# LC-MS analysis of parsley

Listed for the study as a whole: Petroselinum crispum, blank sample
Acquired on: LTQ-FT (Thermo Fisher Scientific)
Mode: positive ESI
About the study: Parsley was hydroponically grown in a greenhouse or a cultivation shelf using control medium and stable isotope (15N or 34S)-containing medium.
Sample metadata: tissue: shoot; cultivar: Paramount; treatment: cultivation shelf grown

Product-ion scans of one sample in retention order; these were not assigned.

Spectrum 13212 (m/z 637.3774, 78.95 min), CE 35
peaks <- data.frame(m_z = c(183.0602, 201.0019, 219.1773, 313.3248, 314.3726, 329.2201, 331.0865, 341.3330, 355.3189, 383.4714, 385.3008, 397.2828, 409.3701, 421.3258, 439.1844, 440.2034, 457.2896, 458.3140, 475.2324, 476.2667, 619.2856, 620.2416),
  height = c(13, 14, 12, 999, 158, 12, 14, 23, 22, 23, 21, 17, 32, 21, 148, 32, 588, 178, 169, 21, 40, 29))

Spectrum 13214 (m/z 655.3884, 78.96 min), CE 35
peaks <- data.frame(m_z = c(221.2274, 286.0879, 411.0328, 479.2172, 485.8098, 493.7256, 501.2380, 573.4493, 581.3934, 595.7623, 597.4921, 598.4457, 607.2369, 609.7499, 611.2772, 613.5901, 614.9088, 625.3154, 638.6099, 639.4083, 643.3812, 648.0945),
  height = c(128, 159, 126, 133, 153, 129, 148, 148, 155, 336, 517, 296, 375, 127, 396, 229, 149, 393, 137, 999, 126, 242))

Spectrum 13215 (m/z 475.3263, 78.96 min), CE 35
peaks <- data.frame(m_z = c(183.0337, 200.9508, 239.1621, 313.2993, 331.2151, 355.3210, 383.3394, 385.3159, 397.1626, 421.3108, 439.4180, 457.3018),
  height = c(19, 18, 40, 999, 11, 28, 25, 40, 11, 16, 32, 261))

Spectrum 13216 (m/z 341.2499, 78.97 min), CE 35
peaks <- data.frame(m_z = c(107.0561, 108.9770, 121.0928, 135.1033, 147.0645, 149.0432, 151.1009, 161.0942, 163.2019, 175.1539, 191.0506, 203.1115, 217.1175, 231.1684, 243.2583, 245.1785, 247.2887, 259.1475, 299.2589, 305.2389, 323.2468, 341.2452),
  height = c(16, 19, 25, 45, 21, 31, 14, 18, 14, 19, 17, 14, 16, 19, 29, 23, 47, 25, 20, 24, 999, 19))

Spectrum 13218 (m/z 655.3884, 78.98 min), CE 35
peaks <- data.frame(m_z = c(205.2243, 255.0249, 329.6506, 384.7849, 475.7222, 493.4075, 494.2443, 537.5774, 543.2496, 569.4099, 579.6070, 596.2637, 597.4307, 598.2610, 607.5744, 609.2388, 616.7664, 625.2599, 629.5969, 638.5793, 639.5131, 640.2856),
  height = c(226, 255, 162, 195, 187, 156, 151, 237, 157, 215, 402, 226, 469, 576, 260, 225, 236, 403, 217, 568, 999, 163))

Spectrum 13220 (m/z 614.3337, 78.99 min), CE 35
peaks <- data.frame(m_z = c(247.0634, 353.2424, 365.4182, 390.1044, 445.3749, 515.0445, 517.7210, 518.5930, 521.3447, 522.7103, 533.1095, 539.5041, 553.5835, 554.6307, 556.3384, 568.2353, 581.3113, 583.3868, 591.7252, 595.4346, 596.3753, 597.2748),
  height = c(155, 153, 135, 157, 172, 168, 483, 333, 177, 195, 203, 230, 189, 317, 396, 243, 159, 171, 211, 877, 999, 200))

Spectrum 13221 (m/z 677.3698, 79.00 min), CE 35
peaks <- data.frame(m_z = c(347.2083, 365.2502, 366.2288, 421.2224, 515.4140, 516.4127, 517.5325),
  height = c(28, 79, 12, 41, 999, 338, 13))

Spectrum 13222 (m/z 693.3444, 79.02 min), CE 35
peaks <- data.frame(m_z = c(293.0839, 321.1055, 354.8432, 381.1628, 405.2234, 455.2476, 509.2769, 531.2070, 532.5334, 536.3617, 552.2409, 565.5476, 595.7958, 612.5170, 613.4914, 621.3929, 623.9082, 636.4240, 652.0176, 675.4493, 676.5084, 677.4108),
  height = c(151, 191, 211, 339, 195, 401, 180, 411, 681, 220, 281, 238, 160, 425, 379, 190, 132, 464, 195, 999, 887, 160))

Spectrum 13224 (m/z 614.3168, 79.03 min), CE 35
peaks <- data.frame(m_z = c(237.1075, 370.4301, 400.4039, 419.1403, 425.3297, 471.0395, 510.4841, 522.1974, 525.1773, 554.5729, 564.6517, 567.5954, 568.3134, 577.1500, 578.1979, 580.8285, 581.5923, 585.6039, 595.4543, 596.1983, 597.5125, 604.5171),
  height = c(197, 205, 152, 133, 222, 156, 137, 201, 128, 208, 132, 172, 177, 157, 132, 274, 146, 200, 859, 999, 140, 140))

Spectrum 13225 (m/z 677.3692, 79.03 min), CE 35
peaks <- data.frame(m_z = c(347.2126, 365.1965, 366.1464, 421.2614, 515.4597, 516.4001, 517.5175),
  height = c(22, 63, 13, 44, 999, 365, 21))

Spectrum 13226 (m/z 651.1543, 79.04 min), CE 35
peaks <- data.frame(m_z = c(271.1021, 313.1486, 403.1827, 433.2153, 475.2717, 501.3007, 519.2585, 565.2139, 632.6507, 633.6227),
  height = c(999, 12, 22, 32, 41, 28, 681, 43, 35, 30))

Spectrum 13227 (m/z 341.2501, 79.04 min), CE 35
peaks <- data.frame(m_z = c(107.0325, 109.0821, 121.0438, 135.1038, 147.0392, 149.0928, 161.1146, 173.0513, 175.1212, 191.0300, 205.2544, 217.0870, 231.1641, 243.1960, 245.2852, 247.1803, 259.2993, 299.1932, 305.3619, 323.2180),
  height = c(12, 20, 24, 37, 23, 33, 21, 16, 13, 18, 11, 13, 11, 27, 23, 47, 18, 18, 30, 999))

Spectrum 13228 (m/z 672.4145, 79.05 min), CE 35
peaks <- data.frame(m_z = c(228.0299, 266.2474, 293.1382, 313.3506, 321.0676, 338.3015, 347.2692, 347.8748, 428.4605, 455.1594, 512.6899, 593.4106, 594.0625, 656.6263),
  height = c(12, 67, 15, 23, 13, 17, 828, 162, 36, 19, 314, 999, 377, 14))

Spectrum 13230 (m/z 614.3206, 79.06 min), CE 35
peaks <- data.frame(m_z = c(267.0718, 341.2339, 345.2916, 349.1472, 423.1180, 449.2377, 463.5479, 485.2952, 504.0202, 532.3524, 533.1773, 547.2353, 551.5294, 553.4653, 563.3674, 567.6895, 569.4792, 570.3047, 591.0118, 592.7149, 595.2691, 596.3774),
  height = c(127, 121, 120, 118, 128, 155, 125, 151, 187, 123, 198, 120, 223, 241, 149, 246, 132, 218, 153, 157, 999, 820))

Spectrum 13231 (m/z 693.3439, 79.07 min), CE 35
peaks <- data.frame(m_z = c(293.1676, 321.1739, 335.1987, 437.1391, 455.2030, 456.3068, 518.0726, 531.3765, 532.0294, 539.1588, 549.3560, 565.6061, 595.6854, 602.2975, 610.4880, 613.5849, 626.8433, 640.5057, 658.3983, 666.4279, 675.4446, 676.5294),
  height = c(348, 469, 193, 288, 522, 167, 170, 745, 269, 335, 423, 270, 363, 376, 183, 276, 234, 493, 224, 312, 873, 999))

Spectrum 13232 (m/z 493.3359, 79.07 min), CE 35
peaks <- data.frame(m_z = c(184.0063, 219.0479, 228.9190, 287.3326, 334.0502, 346.3298, 347.2394, 349.3686, 355.2443, 356.3985, 393.2827, 397.9541, 411.1362, 413.2144, 420.1127, 434.7266, 440.1282, 449.4064, 458.2592, 476.2978, 477.1548, 485.7459),
  height = c(457, 46, 33, 32, 38, 36, 253, 33, 34, 32, 48, 174, 66, 60, 40, 77, 50, 43, 82, 999, 59, 35))

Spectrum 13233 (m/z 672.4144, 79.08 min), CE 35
peaks <- data.frame(m_z = c(228.1783, 266.2899, 313.3426, 347.3046, 428.4797, 455.2618, 512.5616, 593.0341, 593.6355, 656.2112),
  height = c(13, 26, 19, 767, 20, 11, 235, 32, 999, 28))

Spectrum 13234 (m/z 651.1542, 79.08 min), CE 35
peaks <- data.frame(m_z = c(271.1672, 313.2438, 367.2990, 403.2505, 433.0103, 475.1217, 501.2016, 519.1563, 565.1630, 611.0841, 615.5273, 632.4226, 633.3577),
  height = c(999, 17, 15, 20, 65, 29, 19, 703, 66, 12, 11, 37, 27))

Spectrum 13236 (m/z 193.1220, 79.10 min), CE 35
peaks <- data.frame(m_z = c(71.0460, 81.0222, 91.0651, 92.9769, 105.0196, 107.0673, 120.9835, 122.9594, 136.9902, 147.0286, 149.0914, 165.0048, 175.0215),
  height = c(12, 14, 31, 19, 97, 16, 18, 50, 176, 999, 35, 63, 405))

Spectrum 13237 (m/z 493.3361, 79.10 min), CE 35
peaks <- data.frame(m_z = c(182.9494, 184.0860, 229.9647, 327.0732, 347.3524, 348.0801, 349.7937, 357.1935, 369.4307, 388.4757, 410.9921, 412.4341, 420.1057, 431.9763, 434.3711, 437.0747, 446.0073, 448.0422, 473.3635, 475.7274, 476.3963, 477.1890),
  height = c(22, 241, 24, 32, 108, 29, 53, 30, 23, 26, 26, 52, 24, 32, 23, 44, 26, 24, 27, 140, 999, 48))

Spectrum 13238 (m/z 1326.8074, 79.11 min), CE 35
peaks <- data.frame(m_z = c(744.3210, 964.2371, 1121.7285, 1134.6409, 1256.0690, 1264.2458, 1290.8145, 1292.8314, 1308.0049),
  height = c(222, 405, 181, 261, 338, 205, 259, 999, 125))

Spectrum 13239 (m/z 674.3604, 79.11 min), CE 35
peaks <- data.frame(m_z = c(266.3209, 313.3730, 347.3468, 512.4376, 513.0682, 593.5762),
  height = c(36, 15, 624, 135, 62, 999))

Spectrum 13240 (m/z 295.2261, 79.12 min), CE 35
peaks <- data.frame(m_z = c(135.1064, 139.1133, 147.0971, 163.0642, 165.1379, 171.0613, 181.1267, 193.2337, 195.1460, 209.1075, 211.2489, 225.0742, 231.1827, 237.1189, 241.1065, 249.1925, 254.2219, 259.3106, 267.1141, 277.1646, 278.1560, 286.0298),
  height = c(13, 16, 15, 13, 22, 21, 19, 15, 12, 15, 18, 15, 23, 38, 37, 33, 18, 50, 29, 999, 12, 12))

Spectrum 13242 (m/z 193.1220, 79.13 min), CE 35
peaks <- data.frame(m_z = c(81.0691, 91.0480, 93.0639, 105.0330, 107.0534, 111.0071, 119.0399, 121.0941, 123.0516, 137.0669, 147.0259, 149.1133, 160.9664, 165.1239, 175.0408),
  height = c(15, 34, 17, 102, 19, 10, 13, 28, 59, 175, 999, 50, 10, 62, 423))

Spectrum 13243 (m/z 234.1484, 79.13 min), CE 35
peaks <- data.frame(m_z = c(105.0721, 115.9753, 122.0626, 163.8239, 171.8985, 173.9136, 188.1297, 190.2095, 191.9924, 193.0003, 198.1804, 204.0816, 206.1706, 211.1954, 216.0332, 219.1668),
  height = c(335, 12, 999, 10, 34, 62, 17, 16, 22, 60, 14, 14, 73, 15, 161, 66))

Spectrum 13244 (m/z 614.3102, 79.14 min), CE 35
peaks <- data.frame(m_z = c(271.3074, 307.0620, 341.7822, 368.2410, 396.4633, 463.6561, 501.2031, 517.3226, 527.4003, 536.4503, 539.4474, 554.7815, 568.5029, 569.2340, 577.4509, 581.5233, 582.3748, 584.5874, 591.8149, 595.5753, 596.5345, 597.4886),
  height = c(77, 70, 72, 73, 148, 118, 67, 144, 93, 146, 90, 186, 139, 101, 340, 161, 143, 98, 121, 999, 501, 179))

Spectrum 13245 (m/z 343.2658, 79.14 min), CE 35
peaks <- data.frame(m_z = c(283.2834, 296.3002, 306.8067, 315.3151, 325.3106),
  height = c(28, 12, 11, 11, 999))

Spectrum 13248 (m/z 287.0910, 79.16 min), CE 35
peaks <- data.frame(m_z = c(200.9816, 202.9426, 215.0454),
  height = c(37, 999, 18))

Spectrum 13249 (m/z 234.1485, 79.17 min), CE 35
peaks <- data.frame(m_z = c(104.9674, 122.1001, 133.1158, 143.1451, 149.0639, 162.1487, 169.9131, 178.1406, 188.0670, 193.0704, 205.1743, 206.0900, 211.1699, 216.0629, 219.1959),
  height = c(425, 999, 17, 11, 25, 12, 12, 24, 42, 73, 18, 48, 10, 139, 57))

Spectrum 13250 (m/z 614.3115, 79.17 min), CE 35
peaks <- data.frame(m_z = c(233.0349, 260.9347, 347.4265, 363.3477, 367.2825, 369.2042, 402.8701, 443.2482, 458.4549, 463.2602, 475.2803, 479.1984, 489.4086, 553.6187, 568.5019, 578.3262, 581.1579, 582.3975, 595.5620, 596.6570, 597.5095, 604.6602),
  height = c(187, 187, 313, 169, 224, 267, 203, 372, 212, 178, 201, 183, 176, 210, 188, 478, 200, 369, 999, 998, 221, 233))

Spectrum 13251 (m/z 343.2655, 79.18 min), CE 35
peaks <- data.frame(m_z = c(283.3406, 284.3445, 307.2737, 325.3129),
  height = c(92, 20, 27, 999))

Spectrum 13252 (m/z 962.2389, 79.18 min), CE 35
peaks <- data.frame(m_z = c(399.3369, 414.3091, 477.3733, 529.9310, 590.5394, 634.3931, 674.6353, 708.8389, 715.6364, 727.0871, 729.2839, 747.5878, 753.2026, 762.2274, 827.3056, 827.9931, 872.7141, 875.9656, 917.4974, 921.6691, 942.9526, 943.7762),
  height = c(340, 274, 362, 424, 291, 729, 999, 231, 352, 425, 537, 403, 848, 340, 280, 352, 319, 318, 511, 710, 318, 473))

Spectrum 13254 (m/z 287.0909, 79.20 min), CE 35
peaks <- data.frame(m_z = c(201.0790, 202.1691, 203.0014, 215.0189),
  height = c(44, 58, 999, 21))

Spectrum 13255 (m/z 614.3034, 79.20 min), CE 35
peaks <- data.frame(m_z = c(249.1923, 369.0164, 381.2674, 415.4820, 421.3254, 424.2263, 435.5156, 483.5858, 484.2925, 499.5923, 502.2717, 509.0568, 512.1852, 518.2380, 527.3488, 535.9062, 543.2851, 566.4985, 595.5587, 596.2808, 596.9080, 605.0425),
  height = c(105, 155, 94, 149, 95, 95, 132, 121, 100, 139, 162, 110, 220, 95, 109, 175, 176, 155, 999, 385, 141, 149))

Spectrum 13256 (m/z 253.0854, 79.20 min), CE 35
peaks <- data.frame(m_z = c(102.9904, 114.9562, 123.1606, 129.0754, 151.0742, 152.0723, 155.0088, 164.9743, 167.1000, 176.9304, 178.9819, 191.8108, 197.0975, 207.1121, 209.2371, 211.2190, 217.1598, 224.1446, 225.1787, 235.2300, 238.0823, 253.0827),
  height = c(50, 46, 36, 108, 999, 71, 49, 38, 91, 37, 74, 34, 97, 75, 106, 138, 168, 39, 209, 429, 335, 491))

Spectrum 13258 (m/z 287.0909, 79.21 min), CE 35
peaks <- data.frame(m_z = c(200.9955, 202.0288, 203.0065, 203.9820, 215.0008, 270.2224),
  height = c(47, 73, 999, 376, 27, 11))

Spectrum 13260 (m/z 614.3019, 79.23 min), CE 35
peaks <- data.frame(m_z = c(311.1945, 357.1512, 458.1383, 471.3044, 493.3229, 505.6882, 526.4366, 539.9562, 553.4849, 555.2460, 556.5261, 567.3309, 569.4058, 573.6494, 578.3771, 581.3554, 582.3394, 583.2144, 585.3579, 595.2775, 596.5214, 597.4438),
  height = c(164, 337, 316, 210, 167, 231, 185, 234, 234, 163, 198, 181, 228, 173, 323, 177, 318, 349, 286, 999, 420, 200))

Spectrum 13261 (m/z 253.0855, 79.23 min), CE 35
peaks <- data.frame(m_z = c(103.0378, 129.0054, 150.9926, 152.0557, 167.1692, 169.1167, 175.0395, 177.0459, 179.2127, 193.1831, 197.0389, 207.0258, 210.2203, 211.1885, 212.0750, 217.1093, 225.1184, 234.0751, 235.2115, 238.1822, 240.9336, 244.1615),
  height = c(41, 126, 999, 72, 89, 40, 87, 57, 55, 57, 184, 75, 42, 117, 60, 62, 239, 61, 434, 220, 76, 44))

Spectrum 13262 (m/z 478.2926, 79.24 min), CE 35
peaks <- data.frame(m_z = c(263.2361, 315.2058, 337.3326, 361.0129, 416.8362, 417.4557, 442.3520, 460.2859, 461.2387),
  height = c(44, 20, 999, 12, 20, 18, 10, 797, 11))

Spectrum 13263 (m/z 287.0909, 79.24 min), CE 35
peaks <- data.frame(m_z = c(200.9823, 202.0850, 203.0613, 204.0206, 214.9259, 216.0236, 270.1693),
  height = c(41, 72, 999, 498, 26, 12, 20))

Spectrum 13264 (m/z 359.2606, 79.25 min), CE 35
peaks <- data.frame(m_z = c(106.0145, 160.8987, 165.1701, 181.1904, 185.1257, 187.0148, 191.0850, 235.1389, 247.2466, 251.2139, 263.1057, 269.2973, 278.3015, 289.3278, 305.3611, 318.1075, 322.8651, 330.6752, 331.2786, 339.3857, 341.3770, 345.0964),
  height = c(12, 22, 15, 15, 14, 15, 25, 17, 34, 54, 20, 13, 15, 13, 17, 26, 37, 17, 15, 14, 999, 13))

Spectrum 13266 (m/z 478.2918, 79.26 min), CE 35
peaks <- data.frame(m_z = c(154.9729, 245.2287, 263.2280, 306.3448, 314.2167, 337.3873, 417.2164, 460.2306),
  height = c(10, 11, 39, 22, 12, 999, 56, 964))

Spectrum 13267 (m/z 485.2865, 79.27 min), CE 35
peaks <- data.frame(m_z = c(191.1425, 269.0946, 276.9943, 293.0769, 301.1059, 303.1878, 351.2080, 352.7219, 355.8394, 371.3246, 384.6571, 389.0766, 411.2768, 417.7793, 422.1431, 427.7468, 439.3694, 441.1756, 449.2331, 462.9649, 467.1286, 468.0206),
  height = c(118, 115, 126, 159, 125, 110, 208, 109, 228, 227, 150, 182, 289, 151, 118, 103, 184, 168, 536, 131, 999, 581))

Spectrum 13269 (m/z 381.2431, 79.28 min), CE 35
peaks <- data.frame(m_z = c(159.1704, 173.1300, 233.2513, 235.2849, 243.3075, 247.2253, 267.2671, 279.2222, 285.0041, 293.2177, 297.8602, 323.1494, 335.2542, 337.1770, 339.1178, 340.1263, 345.3329, 349.1144, 353.2097, 363.3636, 364.3672, 371.8163),
  height = c(21, 23, 17, 17, 18, 22, 29, 15, 29, 36, 24, 134, 15, 37, 25, 20, 23, 21, 20, 999, 23, 16))

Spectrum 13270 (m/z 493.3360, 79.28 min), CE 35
peaks <- data.frame(m_z = c(184.0525, 321.1998, 388.2602, 412.7157, 422.2215, 450.2240, 476.3498, 477.1927, 485.0354, 486.1303),
  height = c(321, 11, 12, 11, 12, 21, 999, 14, 20, 17))

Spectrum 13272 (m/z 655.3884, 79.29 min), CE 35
peaks <- data.frame(m_z = c(199.2268, 369.4425, 404.4272, 491.2969, 537.2800, 556.6902, 563.0018, 567.4011, 569.1681, 581.4329, 583.3208, 595.3908, 601.3198, 605.3400, 607.4711, 611.1796, 618.8117, 622.9842, 626.5633, 627.5093, 636.3453, 637.2756),
  height = c(94, 86, 66, 61, 54, 62, 55, 74, 56, 102, 55, 140, 60, 62, 55, 87, 106, 95, 63, 118, 318, 999))

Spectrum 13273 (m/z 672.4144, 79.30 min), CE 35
peaks <- data.frame(m_z = c(364.1976, 423.1773, 471.5204, 475.6810, 495.8963, 534.1855, 541.9290, 544.3160, 554.1773, 569.1556, 571.1814, 587.1796, 587.9724, 591.2711, 617.5964, 629.0268, 637.2613, 640.4753, 644.6312, 651.4940, 654.2475, 655.5029),
  height = c(295, 257, 245, 185, 204, 143, 130, 165, 197, 175, 263, 318, 252, 190, 165, 225, 130, 707, 130, 216, 999, 529))

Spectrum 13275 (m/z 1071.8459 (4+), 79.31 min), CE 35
peaks <- data.frame(m_z = c(629.9687, 672.3910, 683.7709, 714.4412, 716.2515, 727.3134, 729.5213, 759.4209, 760.8680, 762.5458, 815.2170, 826.6918, 827.4255, 838.7225, 895.0396, 927.2645, 964.6643, 970.8677, 1025.9692, 1040.8892, 1053.7959, 1488.1613),
  height = c(485, 522, 354, 292, 710, 410, 209, 535, 526, 219, 275, 322, 272, 518, 670, 211, 273, 282, 383, 999, 496, 313))

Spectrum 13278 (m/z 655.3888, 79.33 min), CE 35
peaks <- data.frame(m_z = c(295.2282, 310.9859, 327.1090, 334.2714, 372.3843, 441.2673, 442.9464, 469.2901, 492.8629, 511.0179, 538.4726, 567.7644, 595.1596, 605.3333, 608.7142, 609.8474, 618.6642, 619.4636, 625.5488, 636.6265, 637.5052, 638.4821),
  height = c(141, 106, 87, 131, 66, 83, 96, 79, 76, 78, 85, 116, 129, 145, 64, 129, 83, 84, 94, 930, 999, 160))

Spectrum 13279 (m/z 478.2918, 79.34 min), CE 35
peaks <- data.frame(m_z = c(154.9913, 245.2457, 263.2488, 337.3556, 338.3517, 417.0988, 418.1394, 435.3297, 460.2654, 461.2787),
  height = c(13, 18, 53, 834, 785, 55, 60, 12, 999, 985))

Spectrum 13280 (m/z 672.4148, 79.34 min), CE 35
peaks <- data.frame(m_z = c(269.2455, 429.3282, 464.8795, 521.3972, 536.4920, 537.5909, 565.7931, 567.3744, 580.2502, 584.5288, 609.4002, 611.3121, 613.4850, 614.2798, 637.1409, 639.8905, 641.7148, 648.9850, 653.4418, 654.4827, 655.6349, 656.7350),
  height = c(131, 90, 129, 189, 152, 133, 119, 119, 128, 217, 233, 195, 132, 149, 115, 247, 96, 123, 146, 999, 237, 86))

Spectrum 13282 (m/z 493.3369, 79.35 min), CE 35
peaks <- data.frame(m_z = c(184.1212, 392.4447, 398.1242, 417.3586, 430.3334, 434.2198, 476.4007, 477.3837, 484.9251),
  height = c(349, 10, 10, 15, 11, 18, 999, 24, 15))

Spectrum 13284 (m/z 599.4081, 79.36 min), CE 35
peaks <- data.frame(m_z = c(203.1952, 209.1453, 211.2147, 221.1398, 235.2469, 247.2281, 287.1176, 299.2180, 311.2041, 365.3373, 373.3181, 377.2441, 391.4158, 415.2404, 419.2795, 427.3513, 441.5283, 453.3018, 507.3594, 563.5140, 580.5084, 581.4794),
  height = c(175, 70, 96, 999, 74, 98, 120, 188, 81, 146, 150, 79, 351, 80, 129, 274, 109, 81, 905, 213, 166, 909))

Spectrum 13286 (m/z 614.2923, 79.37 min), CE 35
peaks <- data.frame(m_z = c(377.8950, 388.4542, 395.4473, 408.4084, 440.9480, 471.4100, 525.4013, 549.9153, 551.2895, 552.6149, 553.3848, 570.1137, 577.8243, 578.5472, 579.5883, 581.3870, 582.8967, 583.7148, 590.5693, 595.3972, 596.4224, 597.5451),
  height = c(140, 261, 338, 153, 310, 134, 144, 153, 150, 163, 163, 358, 281, 298, 183, 163, 392, 134, 200, 999, 608, 342))

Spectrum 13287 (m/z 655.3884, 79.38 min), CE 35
peaks <- data.frame(m_z = c(216.2440, 251.1194, 267.1717, 279.7601, 373.4238, 393.0741, 441.3889, 466.2216, 521.4713, 525.6129, 552.7840, 555.4869, 584.1667, 595.2061, 595.8204, 610.2518, 611.6443, 619.9742, 621.2346, 637.6555, 638.6351, 639.4813),
  height = c(122, 74, 74, 73, 88, 81, 71, 70, 75, 94, 97, 124, 87, 95, 186, 123, 110, 235, 151, 999, 287, 157))

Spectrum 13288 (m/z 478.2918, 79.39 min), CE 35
peaks <- data.frame(m_z = c(246.2981, 264.2867, 297.2388, 337.3352, 338.2945, 339.4090, 417.0532, 418.0810, 419.1609, 433.8510, 436.3358, 461.2171, 462.2785),
  height = c(26, 13, 11, 155, 751, 281, 13, 48, 25, 15, 12, 999, 566))

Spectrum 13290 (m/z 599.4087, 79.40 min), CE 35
peaks <- data.frame(m_z = c(203.0807, 207.1712, 209.2239, 221.1966, 235.2014, 247.1992, 281.2440, 287.2677, 299.2314, 311.3601, 359.3577, 365.3550, 387.4103, 391.3378, 419.3995, 427.3697, 501.4051, 507.4532, 525.4470, 563.5265, 580.5567, 581.4388),
  height = c(132, 89, 107, 999, 81, 109, 94, 61, 161, 70, 67, 109, 64, 403, 172, 202, 68, 945, 101, 225, 108, 776))

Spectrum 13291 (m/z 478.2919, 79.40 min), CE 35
peaks <- data.frame(m_z = c(245.2518, 263.2238, 264.2630, 307.2039, 338.3184, 339.3344, 346.3901, 390.9590, 417.4580, 418.2380, 420.2033, 434.0630, 435.0800, 461.2369, 462.3705, 471.9977),
  height = c(17, 15, 29, 17, 628, 453, 11, 19, 11, 36, 10, 17, 11, 999, 685, 10))

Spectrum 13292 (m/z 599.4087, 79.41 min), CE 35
peaks <- data.frame(m_z = c(181.1218, 203.1095, 207.1414, 211.2375, 221.0670, 222.1974, 235.1714, 287.1993, 299.2158, 305.3477, 365.4138, 373.3587, 391.3201, 419.3549, 427.3983, 441.2424, 507.3961, 508.4418, 543.6188, 563.3987, 581.4319, 582.4515),
  height = c(77, 170, 62, 82, 999, 86, 71, 60, 109, 64, 98, 72, 296, 161, 133, 62, 906, 268, 76, 156, 766, 299))

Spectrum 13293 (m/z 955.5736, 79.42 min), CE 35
peaks <- data.frame(m_z = c(362.1739, 410.8071, 417.0536, 460.1497, 468.1904, 478.3218, 616.6641, 639.5931, 673.0870, 679.6319, 709.6197, 768.4330, 791.2670, 806.0624, 807.6237, 841.7250, 881.4415, 890.7253, 918.7302, 923.6916, 936.5449, 937.2352),
  height = c(63, 48, 60, 174, 83, 999, 82, 54, 43, 51, 80, 48, 56, 70, 51, 47, 51, 111, 43, 45, 215, 140))

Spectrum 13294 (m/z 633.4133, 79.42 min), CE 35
peaks <- data.frame(m_z = c(309.3862, 347.2412, 366.4023, 379.2471, 387.4313, 390.9155, 406.2597, 425.7778, 432.8946, 460.4086, 477.4085, 479.3749, 513.4108, 531.3282, 549.6755, 578.7945, 597.4713, 602.8602, 610.4492, 614.5322, 615.4302, 616.4092),
  height = c(273, 127, 137, 115, 144, 125, 144, 138, 170, 130, 221, 150, 159, 165, 199, 133, 470, 167, 145, 967, 999, 320))

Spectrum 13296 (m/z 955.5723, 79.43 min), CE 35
peaks <- data.frame(m_z = c(337.4127, 361.2470, 440.3861, 460.4542, 478.2636, 526.2845, 557.1984, 561.1796, 641.5287, 646.3951, 677.6351, 705.8315, 758.5311, 839.0521, 853.7763, 854.8759, 894.0684, 908.8742, 919.0338, 923.3998, 936.7110, 937.5866),
  height = c(245, 58, 82, 379, 999, 72, 98, 73, 63, 85, 95, 110, 86, 302, 55, 72, 51, 90, 52, 116, 261, 216))

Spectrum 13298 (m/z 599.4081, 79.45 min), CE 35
peaks <- data.frame(m_z = c(203.1060, 207.1620, 209.2103, 221.0980, 222.0951, 235.2088, 247.0722, 287.3588, 299.3085, 359.3417, 373.2941, 391.3391, 392.4188, 419.4265, 427.4308, 507.3851, 508.3915, 543.4119, 563.6166, 564.5516, 581.4605, 582.5267),
  height = c(108, 61, 53, 999, 134, 52, 104, 87, 136, 66, 78, 312, 70, 83, 131, 692, 165, 73, 119, 64, 606, 208))
